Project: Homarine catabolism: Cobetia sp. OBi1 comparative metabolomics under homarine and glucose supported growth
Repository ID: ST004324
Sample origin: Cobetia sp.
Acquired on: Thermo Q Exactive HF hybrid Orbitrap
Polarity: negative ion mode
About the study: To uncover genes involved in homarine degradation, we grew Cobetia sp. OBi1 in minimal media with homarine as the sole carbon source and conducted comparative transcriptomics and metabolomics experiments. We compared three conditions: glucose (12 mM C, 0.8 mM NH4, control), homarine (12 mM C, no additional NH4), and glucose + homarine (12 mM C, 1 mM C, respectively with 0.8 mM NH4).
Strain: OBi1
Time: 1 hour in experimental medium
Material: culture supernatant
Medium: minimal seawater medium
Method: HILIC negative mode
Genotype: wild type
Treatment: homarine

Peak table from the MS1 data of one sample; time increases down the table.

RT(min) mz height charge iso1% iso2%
6.27 121.051 2.6e5 - - -
6.27 148.051 2.3e5 - - -
6.27 322.070 2.2e5 - - -
6.27 134.035 2.0e5 - - -
6.27 214.018 7.0e4 - - -
6.27 129.055 5.2e4 - - -
6.29 284.268 3.5e5 - - -
6.29 411.058 1.4e5 - - -
6.29 497.173 9.7e4 - - -
6.30 154.087 1.3e5 - - -
6.30 283.638 7.6e4 - - -
6.30 88.039 5.0e4 - - -
6.32 113.035 2.8e5 - - -
6.32 259.074 2.1e5 - - -
6.32 168.050 8.5e4 - - -
6.33 193.050 8.5e4 - - -
6.33 253.087 6.3e4 - - -
6.33 184.984 5.7e4 - - -
6.35 171.139 2.3e5 - - -
6.35 78.966 1.6e5 - - -
6.35 241.073 5.1e4 - - -
6.35 72.008 5.0e4 - - -
6.37 237.125 3.1e5 - - -
6.37 157.123 2.9e5 - - -
6.38 61.115 2.0e5 - - -
6.38 161.045 2.0e5 - - -
6.38 84.008 1.8e5 - - -
6.40 123.447 5.1e4 - - -
6.40 265.158 5.0e4 - - -
6.41 120.056 2.6e5 - - -
6.41 163.062 2.6e5 - - -
6.41 81.045 2.4e5 - - -
6.41 123.056 2.1e5 - - -
6.41 136.051 2.1e5 - - -
6.41 130.040 2.0e5 - - -
6.41 150.067 1.9e5 - - -
6.41 159.067 1.8e5 - - -
6.41 131.035 1.7e5 - - -
6.41 147.067 1.6e5 - - -
6.41 133.051 1.5e5 - - -
6.41 171.067 1.5e5 - - -
6.41 61.978 9.2e4 - - -
6.41 212.017 7.5e4 - - -
6.41 188.093 5.4e4 - - -
6.41 129.060 5.3e4 - - -
6.41 340.204 4.8e4 - - -
6.43 113.035 2.7e5 - - -
6.43 250.145 6.1e4 - - -
6.44 61.001 3.2e5 - - -
6.44 93.034 2.7e5 - - -
6.44 93.020 5.0e4 - - -
6.46 85.028 2.2e5 - - -
6.46 206.163 1.3e5 - - -
6.46 148.113 8.1e4 - - -
6.46 281.249 7.4e4 - - -
6.47 239.088 4.0e5 - - -
6.47 202.006 1.7e5 - - -
6.47 166.050 7.6e4 - - -
6.49 227.631 9.3e4 - - -
6.50 82.040 4.0e5 - - -
6.50 205.007 3.2e5 - - -
6.50 65.013 3.2e5 - - -
6.50 92.024 2.9e5 - - -
6.50 82.029 2.4e5 - - -
6.50 111.055 1.9e5 - - -
6.50 211.947 1.9e5 - - -
6.50 95.024 1.6e5 - - -
6.50 74.024 9.4e4 - - -
6.50 249.971 6.9e4 - - -
6.52 475.191 9.6e4 - - -
6.52 227.058 7.8e4 - - -
6.52 299.093 6.5e4 - - -
6.52 283.631 6.3e4 - - -
6.53 460.085 1.2e5 - - -
6.55 201.001 1.4e5 - - -
6.55 239.140 1.1e5 - - -
6.55 197.999 7.9e4 - - -
6.56 214.081 3.4e5 - - -
6.56 61.017 1.7e5 - - -
6.56 438.102 1.5e5 - - -
6.58 123.471 4.9e4 - - -
6.59 64.000 1.4e5 - - -
6.60 91.021 1.6e5 - - -
6.60 61.978 8.9e4 - - -
6.60 137.035 4.7e4 - - -
6.62 242.013 1.9e5 - - -
6.62 139.014 5.0e4 - - -
6.63 114.935 1.2e5 - - -
6.63 411.091 1.0e5 - - -
6.63 80.011 9.2e4 - - -
6.63 211.282 8.5e4 - - -
6.63 238.089 6.9e4 - - -
6.65 227.627 9.4e4 - - -
6.66 123.448 6.8e4 - - -
6.68 248.582 6.4e4 - - -
6.68 167.002 5.2e4 - - -
6.71 118.029 7.2e4 - - -
6.74 129.060 5.2e4 - - -
6.77 221.985 3.0e5 - - -
6.77 119.034 7.0e4 - - -
6.78 74.024 7.1e4 - - -
6.80 221.155 8.3e4 - - -
6.81 202.006 2.9e5 - - -
6.81 111.019 8.4e4 - - -
6.81 134.072 6.9e4 - - -
6.81 172.007 5.4e4 - - -
6.83 422.995 2.3e5 - - -
6.83 538.061 9.4e4 - - -
6.83 155.988 6.0e4 - - -
6.84 92.024 1.8e5 - - -
6.84 96.056 8.6e4 - - -
6.84 494.071 7.5e4 - - -
6.86 401.013 2.7e5 - - -
6.86 145.051 2.6e5 - - -
6.86 173.083 1.0e5 - - -
6.86 283.630 6.3e4 - - -
6.87 203.001 1.6e5 - - -
6.89 459.066 2.0e5 - - -
6.89 133.051 1.2e5 - - -
6.89 156.996 8.1e4 - - -
6.89 167.057 7.4e4 - - -
6.89 125.035 6.3e4 - - -
6.90 284.981 2.9e5 - - -
6.90 114.935 1.4e5 - - -
6.90 227.630 7.5e4 - - -
6.90 61.036 7.2e4 - - -
6.93 121.051 1.9e5 - - -
6.93 105.045 1.8e5 - - -
6.93 171.067 1.7e5 - - -
6.93 186.078 1.0e5 - - -
6.93 159.067 9.5e4 - - -
6.93 162.067 8.4e4 - - -
6.93 115.003 7.1e4 - - -
6.93 93.008 5.2e4 - - -
6.93 177.078 4.8e4 - - -
6.95 212.132 7.7e4 - - -
6.95 177.067 6.6e4 - - -
6.95 117.018 6.6e4 - - -
6.95 71.013 6.5e4 - - -
6.99 118.029 7.6e4 - - -
6.99 339.905 6.4e4 - - -
7.01 118.040 1.5e5 - - -
7.01 147.067 1.3e5 - - -
7.01 253.087 6.7e4 - - -
7.02 61.017 1.2e5 - - -
7.04 257.993 5.5e4 - - -
7.04 149.060 4.7e4 - - -
7.05 65.013 3.0e5 - - -
7.05 115.033 8.3e4 - - -
7.05 122.035 7.2e4 - - -
7.05 93.018 5.3e4 - - -
7.05 265.158 4.8e4 - - -
7.07 61.998 1.5e5 - - -
7.07 238.128 5.8e4 - - -
7.11 373.969 2.6e5 - - -
7.11 258.045 1.4e5 - - -
7.11 237.958 6.2e4 - - -
7.11 227.628 5.8e4 - - -
7.13 96.976 4.0e5 - - -
7.13 123.901 7.9e4 - - -
7.14 581.017 6.2e4 - - -
7.14 134.072 5.3e4 - - -
7.16 293.061 1.5e5 - - -
7.17 171.067 2.1e5 - - -
7.17 131.036 1.9e5 - - -
7.17 355.189 5.0e4 - - -
7.20 123.970 1.3e5 - - -
7.20 156.996 5.5e4 - - -
7.23 395.951 5.8e4 - - -
7.25 157.086 5.0e4 - - -
7.27 154.014 2.3e5 - - -
7.27 188.994 6.4e4 - - -
7.28 337.051 6.3e4 - - -
7.30 65.013 4.1e5 - - -
7.30 92.024 3.3e5 - - -
7.30 131.036 2.2e5 - - -
7.30 148.051 2.0e5 - - -
7.30 157.051 1.7e5 - - -
7.30 159.067 1.7e5 - - -
7.30 186.078 1.6e5 - - -
7.30 124.051 1.6e5 - - -
7.30 122.035 1.4e5 - - -
7.30 175.062 1.2e5 - - -
7.30 189.078 1.1e5 - - -
7.30 146.072 1.0e5 - - -
7.30 162.067 1.0e5 - - -
7.30 144.056 9.9e4 - - -
7.30 67.029 9.1e4 - - -
7.30 108.019 8.7e4 - - -
7.30 108.056 8.6e4 - - -
7.30 173.083 7.1e4 - - -
7.30 173.046 7.0e4 - - -
7.30 201.001 6.7e4 - - -
7.30 93.008 6.1e4 - - -
7.30 135.056 5.6e4 - - -
7.30 71.013 4.9e4 - - -
7.33 194.031 1.5e5 - - -
7.33 178.997 6.4e4 - - -
7.36 210.060 2.8e5 - - -
7.36 193.050 6.1e4 - - -
